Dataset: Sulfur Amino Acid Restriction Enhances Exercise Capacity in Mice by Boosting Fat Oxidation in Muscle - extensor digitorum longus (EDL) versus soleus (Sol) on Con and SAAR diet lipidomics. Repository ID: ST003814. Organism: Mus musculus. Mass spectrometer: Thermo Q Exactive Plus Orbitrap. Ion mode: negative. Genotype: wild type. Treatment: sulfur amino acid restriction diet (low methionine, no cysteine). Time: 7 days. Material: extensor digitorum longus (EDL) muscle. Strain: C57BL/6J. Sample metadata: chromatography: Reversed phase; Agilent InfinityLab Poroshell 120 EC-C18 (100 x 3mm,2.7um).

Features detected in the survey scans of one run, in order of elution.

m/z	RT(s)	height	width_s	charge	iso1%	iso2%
375.290	588	1.2e5	45	-	-	-
655.333	588	1.1e5	17	-	-	-
597.400	588	1.0e5	18	-	-	-
586.433	588	9.8e4	27	-	-	-
493.390	588	8.9e4	17	-	-	-
257.103	588	8.1e4	24	-	-	-
760.586	590	5.0e5	11	1	61	-
227.091	590	3.5e5	13	-	-	-
853.508	590	1.6e5	24	-	-	-
337.237	590	1.5e5	11	-	-	-
375.234	590	1.2e5	15	-	-	-
813.430	590	1.2e5	15	-	-	-
870.513	590	1.1e5	36	-	-	-
569.458	590	1.1e5	13	-	-	-
331.228	590	1.0e5	15	-	-	-
259.816	590	1.0e5	10	-	-	-
387.199	590	9.6e4	17	-	-	-
441.090	590	8.6e4	13	-	-	-
312.689	590	8.1e4	14	-	-	-
477.224	591	5.8e5	22	-	-	-
757.610	591	4.4e5	13	1	65	-
350.176	591	2.5e5	10	-	-	-
973.630	591	1.4e5	10	1	95	-
720.430	591	1.2e5	11	-	-	-
687.411	591	1.2e5	18	1	39	-
373.275	591	1.1e5	25	-	-	-
553.227	591	1.1e5	8	-	-	-
517.317	591	9.5e4	8	-	-	-
413.143	591	8.9e4	7	-	-	-
548.016	591	8.8e4	7	-	-	-
259.119	591	8.6e4	41	-	-	-
277.217	593	7.1e5	15	1	28	-
733.566	593	4.1e5	11	1	52	-
439.380	593	2.6e5	13	1	16	-
810.493	593	2.4e5	42	1	45	-
383.317	593	2.1e5	11	-	-	-
986.633	593	1.6e5	6	-	-	-
523.437	593	1.4e5	35	-	-	-
377.231	593	1.4e5	20	-	-	-
292.026	593	1.2e5	28	-	-	-
480.414	593	1.1e5	26	-	-	-
848.566	593	1.1e5	13	-	-	-
239.129	593	1.0e5	31	-	-	-
523.473	593	9.5e4	17	-	-	-
363.290	594	1.2e5	32	-	-	-
565.447	594	9.5e4	17	-	-	-
553.483	594	9.3e4	22	-	-	-
409.369	595	5.8e5	17	1	28	-
386.195	595	3.4e5	17	-	-	-
864.562	595	1.6e5	21	-	-	-
385.275	595	1.1e5	35	-	-	-
993.860	597	4.6e5	8	1	69	26
530.197	597	2.6e5	18	1	46	-
491.411	597	1.7e5	13	-	-	-
415.307	597	1.5e5	21	-	-	-
507.311	597	1.5e5	10	-	-	-
441.212	597	9.5e4	20	-	-	-
495.100	597	9.2e4	6	-	-	-
464.056	597	8.3e4	13	-	-	-
283.207	597	8.2e4	7	-	-	-
359.177	598	3.4e5	18	1	33	27
437.192	598	1.6e5	10	-	-	-
485.349	598	1.5e5	11	-	-	-
584.408	598	1.4e5	8	-	-	-
381.262	598	1.1e5	10	-	-	-
837.625	598	1.0e5	8	-	-	-
993.556	598	8.0e4	11	-	-	-
725.642	600	7.5e5	8	1	43	13
610.409	600	4.2e5	10	1	26	-
793.628	600	3.8e5	10	1	56	-
439.252	600	3.0e5	19	-	-	-
819.650	600	2.2e5	10	1	53	62
811.587	600	2.1e5	18	1	58	-
786.639	600	1.7e5	8	-	-	-
945.791	600	1.6e5	6	1	57	-
912.560	600	1.5e5	28	1	56	-
369.204	600	1.4e5	13	-	-	-
385.169	600	1.4e5	7	-	-	-
842.480	600	1.3e5	20	-	-	-
427.166	600	1.1e5	7	-	-	-
680.979	600	8.4e4	10	-	-	-
512.440	600	8.2e4	10	-	-	-
865.564	600	8.1e4	10	-	-	-
683.595	601	4.7e5	11	1	42	-
393.337	601	4.3e5	11	1	25	-
686.569	601	3.6e5	12	1	42	-
679.634	601	2.5e5	8	1	64	-
707.427	601	1.5e5	10	-	-	-
595.494	601	1.1e5	35	-	-	-
441.178	601	9.6e4	17	-	-	-
991.811	601	9.6e4	7	-	-	-
531.346	601	9.0e4	8	-	-	-
659.550	602	3.5e5	11	1	49	43
700.607	602	2.7e5	15	-	-	-
304.226	602	2.2e5	21	-	-	-
497.421	602	2.1e5	17	-	-	-
379.229	602	1.6e5	19	-	-	-
466.227	602	1.4e5	19	-	-	-
407.220	602	9.1e4	22	-	-	-
301.054	604	8.0e5	10	1	22	-
965.759	604	4.7e5	14	1	69	26
397.205	604	3.6e5	17	1	31	-
479.411	604	2.9e5	31	-	-	-
758.973	604	2.5e5	8	-	-	-
404.296	604	2.2e5	11	1	44	-
761.944	604	2.0e5	8	1	51	-
481.299	604	1.9e5	15	-	-	-
537.452	604	1.9e5	21	1	43	-
997.764	604	1.8e5	15	1	89	-
862.444	604	1.7e5	20	-	-	-
734.960	604	1.7e5	8	-	-	-
525.452	604	1.6e5	13	-	-	-
761.305	604	1.6e5	14	-	-	-
860.447	604	1.5e5	18	-	-	-
547.226	604	1.4e5	19	1	26	-
451.379	604	1.3e5	12	-	-	-
507.442	604	1.3e5	12	-	-	-
829.631	604	1.3e5	14	1	60	-
823.622	604	1.1e5	15	-	-	-
440.255	604	9.3e4	18	-	-	-
597.473	604	9.0e4	20	-	-	-
479.374	604	8.6e4	11	-	-	-
497.168	604	8.6e4	55	-	-	-
527.431	604	8.4e4	10	-	-	-
337.194	604	8.1e4	12	-	-	-
877.486	604	8.0e4	10	-	-	-
789.636	605	4.0e5	11	1	36	-
806.608	605	3.6e5	20	1	51	21
857.594	605	3.0e5	15	1	57	-
425.400	605	2.6e5	14	1	38	-
775.620	605	2.4e5	25	1	63	-
367.322	605	1.9e5	13	-	-	-
239.121	605	1.4e5	6	-	-	-
555.443	605	1.3e5	10	-	-	-
834.603	605	1.3e5	13	-	-	-
795.587	605	1.2e5	11	-	-	-
484.083	605	1.2e5	10	-	-	-
817.630	605	1.1e5	11	-	-	-
543.442	605	1.1e5	11	-	-	-
831.645	605	1.0e5	11	-	-	-
577.484	605	9.9e4	10	-	-	-
708.431	605	9.5e4	10	-	-	-
793.540	605	8.4e4	7	-	-	-
607.494	605	8.4e4	22	-	-	-
535.436	605	8.2e4	10	-	-	-
779.588	606	5.7e5	18	1	57	44
831.556	606	4.5e5	14	1	64	33
941.829	606	4.5e5	17	1	52	-
301.380	606	4.2e5	10	-	-	-
465.223	606	4.2e5	21	-	-	-
953.829	606	2.6e5	11	1	78	-
760.278	606	1.9e5	10	-	-	-
495.442	606	1.8e5	14	1	49	-
763.256	606	1.7e5	10	-	-	-
831.491	606	1.6e5	11	-	-	-
805.610	606	1.5e5	15	-	-	-
803.618	606	1.1e5	10	-	-	-
699.600	608	6.1e5	15	-	-	-
301.046	608	2.7e5	14	1	24	-
319.228	608	1.5e5	10	-	-	-
758.938	608	1.4e5	14	-	-	-
425.218	608	1.3e5	11	-	-	-
521.457	608	1.3e5	18	-	-	-
764.282	608	1.3e5	14	-	-	-
817.585	608	1.2e5	10	1	46	-
282.244	608	1.1e5	11	-	-	-
817.541	608	1.0e5	15	-	-	-
824.624	608	9.2e4	10	-	-	-
861.450	608	8.6e4	17	-	-	-
863.447	608	8.1e4	15	-	-	-
499.364	609	3.1e5	11	1	31	-
955.841	609	1.1e5	14	1	46	-
905.559	609	9.9e4	20	-	-	-
993.788	609	9.0e4	13	1	58	-
863.595	609	9.0e4	8	-	-	-
505.426	609	8.1e4	17	-	-	-
372.291	611	8.0e5	10	1	28	-
242.176	611	4.0e5	13	1	14	-
421.369	611	3.6e5	21	1	39	-
335.221	611	2.2e5	15	-	-	-
270.252	611	1.8e5	28	-	-	-
282.252	611	1.6e5	21	-	-	-
201.802	611	1.2e5	74	-	-	-
377.306	611	9.6e4	46	-	-	-
785.448	611	9.3e4	7	-	-	-
868.534	611	8.5e4	19	-	-	-
441.395	611	8.2e4	7	-	-	-
835.505	611	7.9e4	17	-	-	-
291.233	612	1.7e5	38	-	-	-
930.566	613	1.1e5	34	-	-	-
293.249	615	1.1e5	32	-	-	-
846.551	616	1.8e5	18	1	55	-
505.388	616	1.6e5	11	-	-	-
311.260	616	1.2e5	14	-	-	-
711.448	616	1.0e5	8	-	-	-
323.221	618	4.4e5	11	1	23	-
459.361	618	3.1e5	11	1	28	36
486.380	618	1.2e5	11	-	-	-
894.550	618	1.1e5	18	-	-	-
386.328	619	5.2e5	11	1	26	-
327.254	619	3.9e5	10	1	18	-
335.179	619	1.0e5	10	-	-	-
749.561	619	9.0e4	10	-	-	-
435.384	619	8.5e4	20	-	-	-
493.427	620	5.8e5	16	1	33	-
822.551	620	1.7e5	25	1	48	-
556.422	620	1.4e5	14	-	-	-
956.587	620	1.3e5	21	1	62	-
713.584	620	1.2e5	10	1	50	-
757.611	622	3.5e5	13	1	58	-
760.589	622	3.0e5	9	1	56	-
497.291	622	2.7e5	10	1	32	-
733.567	622	2.3e5	11	-	-	-
655.444	622	1.4e5	10	1	41	-
397.332	622	1.2e5	14	-	-	-
467.374	622	1.1e5	16	-	-	-
776.580	622	8.0e4	8	-	-	-
409.236	623	1.7e5	11	1	32	-
439.416	623	1.3e5	11	1	38	-
368.316	623	8.6e4	11	-	-	-
283.243	623	8.3e4	9	-	-	-
461.348	625	2.6e5	11	1	28	-
341.306	625	9.6e4	37	-	-	-
349.158	626	2.7e5	11	1	22	-
975.548	626	2.5e5	11	1	57	-
361.236	626	2.3e5	10	1	29	-
963.584	626	1.3e5	11	1	66	-
337.194	626	9.9e4	13	-	-	-
551.337	626	9.5e4	18	-	-	-
854.520	628	4.8e5	31	1	50	28
482.068	628	2.6e5	10	1	27	68
433.332	628	1.7e5	11	-	-	-
836.509	628	1.4e5	55	-	-	-
219.845	628	1.4e5	45	-	-	-
773.642	628	1.2e5	20	1	47	-
295.264	629	3.2e5	14	1	20	-
732.295	629	3.0e5	10	1	31	-
355.322	629	1.2e5	23	-	-	-
719.150	629	1.0e5	11	1	69	101
221.843	629	8.8e4	52	-	-	-
365.306	629	8.3e4	42	-	-	-
746.169	630	1.4e5	10	1	72	60
339.233	630	1.1e5	30	-	-	-
313.079	630	8.5e4	10	-	-	-
242.176	632	6.6e5	11	1	15	-
223.029	632	1.9e5	13	-	-	-
661.470	632	1.4e5	8	1	46	-
679.982	632	9.7e4	38	-	-	-
743.475	632	8.8e4	8	-	-	-
584.453	632	8.0e4	25	-	-	-
315.233	633	7.5e5	25	1	21	-
427.234	633	5.9e5	10	1	27	-
763.466	633	4.2e5	8	1	62	29
467.411	633	2.9e5	13	1	31	-
471.260	633	9.6e4	10	-	-	-
444.225	633	8.3e4	11	-	-	-
861.502	635	3.6e5	10	1	50	16
669.459	635	2.9e5	10	1	39	-
581.479	635	2.8e5	25	1	43	-
551.468	635	2.4e5	30	1	44	-
415.322	635	2.3e5	11	1	26	-
770.663	635	2.1e5	11	1	50	-
425.364	635	9.8e4	25	-	-	-
341.270	636	6.8e5	15	1	25	8
791.451	636	6.6e5	11	1	48	34
220.147	636	4.3e5	17	1	19	-
767.688	636	1.9e5	11	1	45	-
670.409	636	1.4e5	11	-	-	-
755.475	637	6.2e5	11	1	54	15
818.469	637	4.3e5	11	1	53	15
869.468	637	1.1e5	7	-	-	-
766.615	639	1.9e5	14	-	-	-
887.619	639	1.9e5	13	1	55	-
589.448	639	1.4e5	13	-	-	-
677.985	639	1.1e5	59	-	-	-
920.566	639	8.8e4	24	-	-	-
523.473	640	3.1e5	14	1	41	-
553.484	640	2.0e5	15	1	43	-
949.605	640	1.8e5	11	1	66	-
665.501	640	1.4e5	10	1	52	-
507.442	640	1.3e5	18	-	-	-
367.285	640	1.1e5	46	-	-	-
586.469	640	1.0e5	14	-	-	-
643.437	640	1.0e5	10	-	-	-
699.190	642	6.6e5	13	1	39	62
607.474	642	4.0e5	8	1	47	28
441.267	642	2.9e5	8	1	30	-
549.242	642	1.7e5	17	-	-	-
532.213	642	1.6e5	10	1	43	-
443.194	642	1.4e5	15	-	-	-
502.297	642	1.1e5	10	-	-	-
481.113	642	9.0e4	13	-	-	-
378.205	642	8.7e4	7	-	-	-
469.332	642	8.5e4	13	-	-	-
313.238	642	8.5e4	95	-	-	-
651.521	642	8.4e4	24	-	-	-
467.239	643	5.5e5	15	1	27	-
399.221	643	5.2e5	13	1	20	-
361.192	643	3.8e5	17	1	26	-
753.280	643	3.4e5	15	1	32	-
711.459	643	2.9e5	11	1	51	-
999.560	643	1.8e5	10	-	-	-
994.522	643	1.6e5	10	1	59	-
580.116	643	1.5e5	10	-	-	-
737.285	643	1.4e5	21	-	-	-
587.504	643	1.3e5	7	-	-	-
371.221	643	1.1e5	11	-	-	-
978.526	643	1.0e5	8	-	-	-
582.113	643	9.1e4	8	-	-	-
478.114	643	8.7e4	10	-	-	-
443.228	643	8.1e4	8	-	-	-
479.113	643	8.1e4	13	-	-	-
519.312	644	4.6e5	10	1	31	-
388.211	644	2.6e5	14	1	28	-
483.314	644	1.8e5	8	-	-	-
304.066	644	1.8e5	13	-	-	-
468.089	644	1.6e5	10	-	-	-
389.306	644	1.6e5	44	-	-	-
365.268	644	1.5e5	14	-	-	-
565.484	644	1.2e5	27	-	-	-
439.379	644	1.1e5	27	-	-	-
955.677	644	1.1e5	7	-	-	-
543.333	644	1.0e5	7	-	-	-
470.086	644	9.2e4	6	-	-	-
679.422	644	8.0e4	10	-	-	-
661.542	646	5.5e5	7	1	40	-
415.216	646	2.1e5	10	-	-	-
637.469	646	1.9e5	8	1	52	-
416.317	646	1.8e5	10	-	-	-
511.400	646	1.3e5	11	-	-	-
565.520	646	1.0e5	25	-	-	-
271.119	646	1.0e5	7	-	-	-
687.411	646	9.5e4	24	-	-	-
727.264	646	8.3e4	15	-	-	-
464.075	647	4.0e5	8	1	19	94
745.461	647	2.3e5	6	1	35	-
475.234	647	2.2e5	8	-	-	-
626.272	647	2.1e5	8	-	-	-
395.353	647	1.6e5	17	-	-	-
474.286	647	1.5e5	13	-	-	-
701.391	647	1.4e5	7	-	-	-
555.323	647	1.3e5	6	-	-	-
663.458	649	7.4e5	10	1	36	-
750.305	649	7.1e5	25	1	42	-
734.310	649	5.1e5	35	1	41	-
983.876	649	4.9e5	14	1	65	31
941.679	649	2.5e5	8	-	-	-
673.469	649	1.8e5	14	-	-	-
700.605	649	1.4e5	20	-	-	-
399.311	649	1.3e5	10	-	-	-
741.664	650	5.9e5	18	1	25	-
685.396	650	5.4e5	15	-	-	-
221.155	650	3.5e5	35	-	-	-
521.458	650	3.3e5	28	-	-	-
472.298	650	3.0e5	8	-	-	-
859.678	650	3.0e5	7	1	85	-
946.525	650	3.0e5	13	1	58	-
726.261	650	2.7e5	21	-	-	-
263.949	650	2.5e5	11	-	-	-
965.759	650	2.1e5	7	-	-	-
484.214	650	2.0e5	15	-	-	-
679.627	650	8.4e4	10	-	-	-
325.166	650	8.3e4	17	-	-	-
355.158	651	6.6e5	10	-	-	-
433.113	651	6.4e5	10	1	28	45
431.113	651	4.9e5	10	-	-	-
312.172	651	4.5e5	14	-	-	-
811.677	651	4.5e5	10	1	73	-
309.174	651	4.2e5	8	-	-	-
313.192	651	4.1e5	14	-	-	-
427.115	651	3.8e5	11	-	-	-
473.282	651	3.7e5	27	-	-	-
254.844	651	3.6e5	13	-	-	-
414.079	651	3.4e5	8	-	-	-
961.567	651	2.9e5	8	-	-	-
440.155	651	2.7e5	8	-	-	-
325.275	651	2.7e5	14	-	-	-
219.855	651	2.6e5	10	-	-	-
432.114	651	2.5e5	13	-	-	-
442.152	651	2.1e5	7	-	-	-
307.264	651	2.1e5	27	-	-	-
502.245	651	2.0e5	7	-	-	-
631.422	651	1.9e5	14	-	-	-
681.532	651	1.3e5	7	-	-	-
315.254	651	1.1e5	15	-	-	-
409.311	651	1.1e5	8	-	-	-
255.885	651	1.0e5	11	-	-	-
710.266	651	9.8e4	29	-	-	-
671.415	651	9.6e4	27	-	-	-
758.958	651	8.7e4	39	-	-	-
549.430	651	8.5e4	10	-	-	-
219.891	653	8.0e5	10	-	-	-
697.462	653	6.5e5	13	1	42	-
221.889	653	6.4e5	11	-	-	-
762.634	653	5.8e5	10	-	-	-
430.114	653	4.1e5	11	-	-	-
699.603	653	4.0e5	11	-	-	-
388.286	653	3.9e5	11	-	-	-
893.680	653	3.8e5	11	1	59	-
991.578	653	3.7e5	8	1	78	-
